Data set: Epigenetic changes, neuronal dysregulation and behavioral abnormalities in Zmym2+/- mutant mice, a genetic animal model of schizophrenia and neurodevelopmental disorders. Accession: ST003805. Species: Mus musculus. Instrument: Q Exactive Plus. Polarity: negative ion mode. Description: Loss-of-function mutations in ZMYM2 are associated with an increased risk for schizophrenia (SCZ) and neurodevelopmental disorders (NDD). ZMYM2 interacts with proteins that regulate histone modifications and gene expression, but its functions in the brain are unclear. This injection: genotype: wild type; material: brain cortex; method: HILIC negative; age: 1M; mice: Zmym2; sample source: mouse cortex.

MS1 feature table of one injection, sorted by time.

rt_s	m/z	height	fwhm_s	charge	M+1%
263	200.990	2.9e5	10	-	-
263	208.073	1.7e5	11	-	-
263	234.922	1.5e5	9	-	-
263	209.067	1.2e5	11	-	-
264	285.047	3.1e5	11	-	-
264	124.007	3.5e5	3	-	-
264	188.971	2.1e5	10	-	-
264	156.078	2.0e5	8	-	-
264	173.958	9.2e5	11	-	-
264	255.108	5.3e5	7	-	-
264	246.941	2.6e5	9	-	-
264	146.966	7.9e5	9	-	-
265	124.999	1.2e6	4	-	-
265	142.999	5.3e5	5	-	-
265	187.973	3.1e5	9	-	-
265	129.019	2.6e5	1	-	-
265	259.013	2.4e5	6	-	-
265	292.892	2.3e5	9	-	-
265	123.992	1.1e6	2	-	-
265	176.043	4.4e5	13	1	17
265	73.030	2.9e5	6	-	-
265	193.054	2.8e5	11	-	-
265	76.970	7.4e5	2	-	-
266	174.955	6.5e5	11	-	-
266	156.944	6.2e5	11	-	-
266	177.040	3.5e5	11	-	-
266	99.009	3.2e5	3	1	7
266	130.087	2.3e5	5	-	-
266	174.962	1.3e5	11	-	-
266	232.925	1.3e6	10	-	-
266	155.947	9.3e5	11	1	12
266	283.069	8.5e5	5	1	11
266	122.976	2.9e5	7	-	-
266	233.924	2.0e5	10	-	-
266	169.963	1.7e5	10	-	-
266	253.021	2.8e5	10	-	-
266	124.007	2.5e5	6	-	-
267	142.999	4.1e5	3	-	-
267	129.019	3.9e5	3	-	-
267	73.029	2.7e5	4	-	-
268	124.999	1.2e6	2	-	-
268	122.976	2.2e5	2	-	-
268	136.937	1.4e5	3	-	-
268	115.004	7.2e5	7	-	-
268	147.030	2.5e5	13	-	-
269	76.970	8.5e5	2	-	-
269	101.024	4.3e5	3	-	-
269	97.988	4.0e5	2	-	-
269	99.009	3.9e5	4	-	-
269	363.075	7.5e5	13	-	-
269	191.020	2.7e5	20	-	-
270	101.024	3.9e5	5	-	-
270	459.027	2.1e5	6	-	-
270	142.999	5.2e5	2	-	-
270	324.093	3.8e5	6	1	11
270	154.062	3.4e5	11	-	-
270	438.078	2.9e5	15	-	-
270	76.970	8.1e5	1	-	-
270	129.019	5.0e5	1	-	-
270	362.078	1.8e5	13	-	-
271	122.976	2.3e5	3	-	-
271	358.016	1.6e5	6	-	-
271	76.970	9.6e5	2	-	-
271	455.085	1.7e5	5	-	-
271	355.042	1.5e6	7	1	12
272	124.999	9.5e5	2	-	-
272	129.019	5.0e5	1	1	8
272	377.024	2.9e5	6	1	13
272	295.020	1.7e5	6	-	-
272	272.600	1.5e5	6	-	-
272	110.985	1.3e5	3	-	-
272	337.078	2.1e5	7	1	16
272	569.067	2.1e5	4	-	-
272	123.991	8.3e5	2	-	-
273	436.079	4.5e5	15	-	-
273	73.029	3.0e5	5	-	-
273	130.087	2.7e5	13	-	-
273	124.988	1.8e5	2	-	-
273	124.999	9.5e5	2	-	-
273	123.991	9.0e5	2	-	-
273	129.019	5.3e5	2	-	-
273	97.988	3.9e5	4	-	-
273	142.999	1.4e6	3	1	7
273	146.018	2.6e5	5	-	-
274	85.030	1.3e5	11	-	-
274	83.014	1.6e5	21	-	-
274	95.997	1.5e5	5	-	-
274	142.999	1.5e6	2	1	6
274	99.009	8.4e5	5	1	5
274	75.009	2.8e5	1	-	-
274	257.987	2.8e5	7	1	9
275	123.991	8.9e5	1	-	-
275	124.988	2.1e5	4	-	-
275	276.943	1.6e5	20	-	-
275	136.937	1.6e5	3	-	-
275	176.047	6.5e5	12	-	-
275	246.941	2.6e5	10	-	-
276	232.925	1.3e6	14	-	-
276	173.958	1.0e6	13	-	-
276	174.955	6.4e5	17	-	-
276	101.024	4.1e5	3	-	-
276	75.009	2.4e5	1	-	-
276	305.024	2.2e5	14	-	-
276	292.892	2.1e5	15	-	-
276	234.922	1.7e5	13	-	-
276	94.981	6.9e5	4	-	-
276	208.073	1.8e5	14	-	-
276	143.021	1.4e5	18	-	-
276	99.008	6.4e5	3	-	-
276	253.021	2.6e5	11	-	-
276	188.971	2.3e5	10	-	-
276	310.077	2.2e5	5	-	-
277	122.976	3.4e5	6	-	-
277	136.937	1.4e5	2	-	-
277	181.010	1.7e5	16	-	-
277	223.020	4.8e5	15	1	9
277	99.006	3.9e5	2	-	-
277	187.973	3.2e5	11	1	15
277	119.017	3.0e5	14	-	-
277	193.054	2.9e5	13	-	-
277	169.963	1.8e5	9	1	14
277	155.947	9.6e5	14	1	13
277	76.970	7.7e5	1	-	-
277	156.944	6.4e5	14	-	-
277	131.083	3.9e5	6	-	-
277	200.990	2.9e5	9	-	-
277	233.924	2.1e5	13	-	-
278	285.047	3.2e5	11	-	-
278	115.004	9.8e5	6	-	-
278	71.014	5.0e5	6	-	-
278	129.019	4.2e5	3	-	-
278	177.040	3.4e5	12	-	-
278	263.013	1.5e5	16	-	-
278	101.024	4.0e5	2	1	6
278	122.976	3.4e5	4	-	-
278	113.022	1.5e5	12	-	-
279	127.001	2.4e5	11	-	-
279	73.030	2.7e5	3	-	-
279	101.024	3.5e5	5	-	-
279	524.300	2.6e5	5	-	-
280	76.970	8.3e5	2	-	-
280	123.992	8.6e5	3	-	-
280	254.961	2.6e5	29	-	-
281	76.970	8.0e5	1	-	-
281	204.971	2.1e5	10	-	-
281	568.269	8.6e5	5	-	-
281	129.019	3.2e5	4	-	-
281	590.251	1.3e5	5	-	-
281	122.976	3.0e5	1	-	-
281	136.937	1.2e5	1	-	-
282	135.030	8.0e5	2	-	-
282	76.970	7.8e5	2	-	-
282	97.988	4.0e5	3	-	-
282	73.029	2.7e5	2	-	-
282	522.284	1.4e5	4	-	-
282	333.060	9.9e5	5	1	10
282	87.009	9.3e5	6	-	-
282	135.030	9.0e5	22	-	-
282	142.999	7.6e5	4	-	-
282	569.273	3.0e5	5	-	-
282	194.940	1.3e5	16	-	-
283	97.988	3.9e5	2	-	-
283	75.009	1.6e5	2	-	-
283	123.992	8.7e5	3	-	-
284	73.030	2.5e5	2	-	-
284	95.997	1.5e5	7	-	-
284	287.052	1.3e5	7	-	-
284	124.999	1.0e6	2	-	-
284	99.008	3.7e5	2	-	-
284	246.981	3.1e5	28	-	-
284	111.020	6.8e5	7	1	6
285	101.024	3.4e5	3	-	-
285	76.970	8.9e5	5	-	-
285	71.014	5.9e5	6	1	6
285	122.976	2.9e5	3	-	-
285	75.009	1.9e5	6	-	-
286	123.992	9.2e5	3	1	6
286	142.999	7.5e5	3	-	-
286	94.981	7.8e5	3	-	-
286	108.020	1.3e6	7	-	-
286	174.017	1.7e5	7	-	-
286	113.024	1.3e5	6	-	-
286	87.009	1.3e6	3	-	-
286	129.019	2.8e5	6	-	-
287	124.999	9.8e5	6	-	-
287	99.008	3.8e5	1	-	-
288	101.024	3.1e5	3	-	-
288	241.012	1.2e6	5	1	7
288	73.029	2.7e5	3	-	-
288	323.015	1.4e5	4	-	-
288	95.997	1.4e5	5	-	-
288	99.009	3.2e5	2	-	-
289	152.023	9.7e5	11	-	-
289	123.991	8.0e5	2	-	-
289	94.981	7.0e5	1	-	-
289	325.042	2.9e5	5	1	10
289	236.004	4.8e5	13	-	-
289	286.974	1.6e5	25	-	-
289	90.986	1.3e5	29	-	-
290	76.970	9.9e5	3	-	-
290	142.999	6.7e5	1	-	-
290	75.009	1.7e5	6	-	-
291	151.033	4.5e5	3	-	-
291	410.988	1.6e5	23	-	-
291	151.035	1.3e5	7	-	-
291	76.970	1.0e6	1	-	-
291	97.988	2.9e5	2	-	-
291	99.008	3.5e5	2	-	-
291	122.976	2.8e5	4	-	-
292	76.970	1.0e6	2	-	-
292	94.981	8.0e5	4	-	-
292	99.009	5.7e5	2	-	-
292	453.106	1.3e5	14	1	21
292	99.006	3.4e5	1	-	-
292	328.985	2.1e5	18	1	12
293	124.988	1.9e5	3	-	-
293	101.024	3.1e5	5	-	-
294	124.999	7.0e5	2	-	-
294	124.988	2.5e5	1	-	-
294	99.009	8.3e5	2	1	5
294	76.970	1.0e6	3	-	-
294	105.019	2.0e5	45	-	-
294	193.036	1.3e5	4	-	-
294	130.087	2.4e5	18	-	-
294	283.069	1.5e5	4	-	-
295	94.981	9.0e5	9	-	-
295	99.009	8.7e5	2	-	-
295	71.014	6.5e5	3	-	-
295	73.030	2.6e5	7	-	-
296	231.135	1.4e5	6	-	-
296	124.999	6.3e5	3	-	-
296	123.992	5.8e5	2	-	-
296	174.013	5.4e5	6	1	19
296	76.970	1.0e6	3	-	-
297	129.019	4.8e5	6	-	-
297	146.966	7.0e5	7	-	-
297	257.987	5.7e5	9	1	8
297	123.992	5.4e5	2	-	-
297	154.999	3.3e5	11	-	-
297	124.988	3.2e5	9	-	-
297	75.009	1.4e5	3	-	-
297	146.046	5.9e5	1	-	-
298	97.988	2.4e5	3	-	-
298	168.028	2.8e5	1	-	-
298	99.009	1.1e6	8	-	-
298	146.966	7.1e5	4	-	-
298	143.992	1.3e5	28	-	-
299	128.035	7.6e5	1	-	-
299	73.030	2.5e5	2	-	-
299	122.976	2.9e5	5	-	-
299	99.006	2.7e5	6	-	-
299	123.992	5.2e5	2	-	-
299	124.007	1.3e5	3	-	-
300	76.970	1.1e6	3	-	-
300	108.996	3.0e5	43	-	-
300	129.019	5.1e5	3	-	-
300	123.992	5.5e5	2	-	-
301	129.039	2.7e5	2	-	-
301	129.019	4.6e5	2	-	-
301	73.029	2.6e5	8	-	-
301	332.034	1.4e5	3	1	10
302	76.970	1.0e6	2	-	-
302	231.024	7.7e5	3	1	6
302	250.031	7.7e5	6	1	8
302	115.004	1.1e6	2	-	-
303	94.981	7.6e5	3	-	-
303	128.030	1.5e5	1	-	-
303	101.024	4.7e5	5	-	-
303	550.062	2.7e5	4	1	32
303	97.988	2.4e5	10	-	-
303	167.021	1.3e6	3	-	-
303	528.080	3.3e5	4	1	25
303	122.976	2.8e5	4	-	-
304	129.019	7.4e5	2	-	-
304	123.992	5.0e5	3	-	-
304	104.060	2.4e5	5	-	-
304	114.020	1.4e6	2	-	-
304	359.045	1.2e6	5	1	13
304	147.043	6.6e5	5	-	-
304	129.033	2.1e5	5	-	-
304	244.014	1.7e5	7	-	-
304	75.009	1.4e5	2	-	-
304	536.046	2.2e5	5	-	-
304	100.040	3.7e5	6	-	-
304	514.065	2.8e5	6	-	-
304	84.045	1.6e5	4	-	-
305	85.030	4.9e5	6	-	-
305	228.049	1.9e5	6	-	-
305	331.046	1.4e5	3	-	-
306	88.037	2.4e5	3	-	-
306	130.040	3.4e5	5	-	-
306	102.060	3.2e5	5	-	-
306	345.030	8.7e5	6	-	-
306	324.051	1.3e5	7	-	-
306	98.025	1.2e5	7	-	-
307	73.116	1.3e5	5	-	-
307	323.048	1.3e6	6	-	-
307	123.992	4.9e5	3	-	-
307	500.049	2.5e5	5	-	-
307	346.033	1.4e5	4	-	-
307	89.024	1.5e6	7	-	-
307	89.044	1.4e6	5	1	14
307	134.035	8.8e5	5	-	-
307	522.031	1.7e5	6	-	-
308	132.035	7.3e5	4	-	-
308	94.981	5.8e5	3	-	-
308	130.087	2.6e5	13	-	-
308	117.008	1.3e5	5	-	-
308	132.026	7.7e5	2	-	-
308	132.025	6.3e5	4	-	-
308	72.009	2.9e5	6	-	-
308	229.999	1.3e5	3	-	-
308	508.015	1.3e5	3	-	-
308	132.039	1.7e5	3	-	-
308	677.054	1.2e5	3	-	-
309	331.014	6.3e5	4	1	7
309	132.034	4.5e5	6	-	-
309	154.012	1.1e6	5	-	-
309	309.032	5.0e5	4	-	-
309	288.053	3.4e5	4	-	-
309	486.034	1.5e5	3	-	-
310	236.015	4.8e5	5	1	9
310	428.027	1.7e5	4	-	-
310	217.008	4.9e5	3	-	-
310	487.100	1.6e5	4	-	-
310	73.030	2.5e5	4	-	-
310	231.024	2.2e5	2	-	-
311	89.024	1.4e6	4	-	-
311	131.083	1.3e5	11	-	-
311	75.009	1.2e5	2	-	-
311	96.976	1.6e5	2	-	-
311	142.999	1.2e6	2	-	-
311	129.019	3.2e5	7	1	7
311	97.988	2.1e5	2	-	-
312	151.026	1.5e5	15	-	-
312	123.992	5.4e5	3	-	-
312	76.970	1.3e6	4	-	-
312	94.981	8.9e5	4	-	-
312	108.996	3.1e5	6	-	-
312	98.972	2.0e5	2	-	-
313	94.981	9.6e5	2	-	-
313	160.062	9.0e5	4	1	7
313	122.976	3.0e5	8	-	-
313	182.044	2.1e5	4	-	-
313	124.999	4.6e5	4	-	-
313	142.051	1.4e5	4	-	-
313	123.992	4.7e5	2	-	-
314	89.024	1.4e6	1	-	-
314	76.970	1.2e6	1	-	-
314	124.999	4.7e5	1	-	-
314	124.988	1.5e5	1	-	-
314	146.966	8.2e5	4	-	-
314	98.972	7.2e5	2	-	-
315	88.040	6.0e5	6	-	-
315	227.102	4.4e5	11	-	-
315	89.024	1.5e6	8	-	-
315	124.988	1.4e5	1	-	-
315	98.972	1.1e6	1	-	-
315	142.999	1.0e6	2	-	-
315	146.966	9.8e5	2	-	-
315	257.987	3.2e5	33	1	9
315	105.019	1.9e5	81	-	-
316	112.052	4.3e5	4	-	-
316	123.992	4.6e5	2	-	-
316	97.988	2.2e5	8	-	-
317	122.976	3.0e5	3	-	-
317	124.988	1.4e5	2	-	-
317	78.966	5.7e5	4	-	-
317	135.030	5.1e5	54	-	-
317	124.999	4.8e5	3	-	-
317	128.035	2.8e5	2	-	-
317	99.006	2.0e5	9	-	-
317	73.030	2.5e5	2	-	-
317	101.024	1.8e5	2	-	-
317	230.076	1.6e5	11	1	14
317	130.087	2.3e5	10	-	-
318	76.970	1.1e6	3	-	-
318	122.976	2.9e5	1	-	-
318	124.999	4.7e5	1	-	-
318	101.024	1.9e5	9	-	-
318	75.009	1.2e5	4	-	-
319	173.958	4.7e5	10	-	-
319	246.981	2.0e5	32	-	-
320	73.030	2.4e5	2	-	-
320	123.992	4.7e5	1	-	-
320	99.972	2.0e5	3	-	-
320	129.019	1.9e5	6	-	-
320	221.060	1.3e5	5	-	-
321	128.035	1.8e5	3	-	-
321	123.992	4.4e5	1	-	-
321	99.009	4.2e5	2	-	-
321	122.976	3.8e5	6	-	-
321	124.988	1.2e5	8	-	-
322	78.966	1.1e6	6	-	-
322	112.052	4.6e5	7	-	-
322	99.972	2.6e5	2	1	10
322	76.970	1.1e6	2	-	-
322	123.992	4.7e5	2	-	-
323	89.024	1.4e6	12	-	-
323	73.030	2.4e5	2	-	-
